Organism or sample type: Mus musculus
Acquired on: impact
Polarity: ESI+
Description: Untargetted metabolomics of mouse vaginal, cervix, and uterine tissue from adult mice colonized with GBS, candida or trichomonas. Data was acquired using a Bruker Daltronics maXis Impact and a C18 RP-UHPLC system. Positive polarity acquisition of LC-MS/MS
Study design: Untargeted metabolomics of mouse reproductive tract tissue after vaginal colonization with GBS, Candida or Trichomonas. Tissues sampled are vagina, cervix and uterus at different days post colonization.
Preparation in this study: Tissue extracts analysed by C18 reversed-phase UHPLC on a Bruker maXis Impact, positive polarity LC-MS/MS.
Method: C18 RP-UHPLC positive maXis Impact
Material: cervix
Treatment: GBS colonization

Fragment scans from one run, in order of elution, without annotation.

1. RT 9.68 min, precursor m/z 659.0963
top, >50%: 658.7648,659.0955,659.4290. mid, 4-15%: 658.3833. low, <4%: 659.3445.

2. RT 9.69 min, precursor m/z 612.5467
top, >50%: 255.2285,283.2591. high, 15-50%: 256.2312,284.2642,612.5452. mid, 4-15%: 227.1979,311.2869,610.0623,610.3950. low, <4%: 184.0712,257.2471,283.2042,285.2684,610.7344.

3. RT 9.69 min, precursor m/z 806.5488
top, >50%: 184.0712. high, 15-50%: 146.9798,621.4724,623.4884,745.4627,747.4788,804.5364,806.5505. mid, 4-15%: 86.0957,164.9893,185.0722,601.5073,622.4778,624.4903,625.5004,746.4648,748.4799,749.4972.

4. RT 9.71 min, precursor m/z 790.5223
top, >50%: 184.0707. high, 15-50%: 146.9800,164.0058,649.5010,747.4809,787.0266,787.5300,790.5216. mid, 4-15%: 120.9641,185.0721,603.5268,627.5201,650.5106,748.4828,780.5363,786.5256,788.0332,788.5397.

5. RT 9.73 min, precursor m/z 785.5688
top, >50%: 184.0707. high, 15-50%: 146.9797,782.5490. mid, 4-15%: 86.0952,185.0741,577.5074,599.4860,600.4907,723.4801,724.4839,783.5557. low, <4%: 164.9899,578.5137,598.4725,649.5051,722.4717,781.5392,785.5671.

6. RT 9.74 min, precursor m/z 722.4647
top, >50%: 722.4672. high, 15-50%: 184.0695,578.5128. mid, 4-15%: 397.2685,577.5005,719.4576,720.1096,720.4200.

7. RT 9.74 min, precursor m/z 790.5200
top, >50%: 184.0702. high, 15-50%: 146.9800,164.0055,649.5020,650.5057,747.4813,787.0303,790.5191. mid, 4-15%: 120.9640,603.5244,605.5339,627.5207,721.4719,748.4844,780.5421,781.5483,787.5256,788.0330.

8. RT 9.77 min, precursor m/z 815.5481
top, >50%: 815.5444. high, 15-50%: 184.0693,812.5037,813.5042. mid, 4-15%: 146.9790,185.0754,207.9938,755.4835,780.5330,781.5395. low, <4%: 164.0047,186.0740,209.0037,627.5201,629.5363,675.5112,757.4921,773.4907.

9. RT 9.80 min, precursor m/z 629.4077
top, >50%: 629.4120. mid, 4-15%: 226.9470. low, <4%: 627.8927.

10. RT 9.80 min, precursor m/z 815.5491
top, >50%: 815.5455. high, 15-50%: 184.0703,812.5025. mid, 4-15%: 146.9802,207.9952,780.5341,813.5076. low, <4%: 164.0058,185.0735,528.2387,597.4762,627.5219,629.5429,721.4767,755.4825,756.4933,759.5231,773.4915.

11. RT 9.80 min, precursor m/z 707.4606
top, >50%: 184.0697,707.4608. high, 15-50%: 311.2892,705.5715. mid, 4-15%: 325.2638,704.4362,704.9272,705.4219,705.4792.

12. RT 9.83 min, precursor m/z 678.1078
top, >50%: 678.1079. high, 15-50%: 675.4217,675.5039. mid, 4-15%: 311.2914,674.4251,674.5040,676.4401,676.5127.
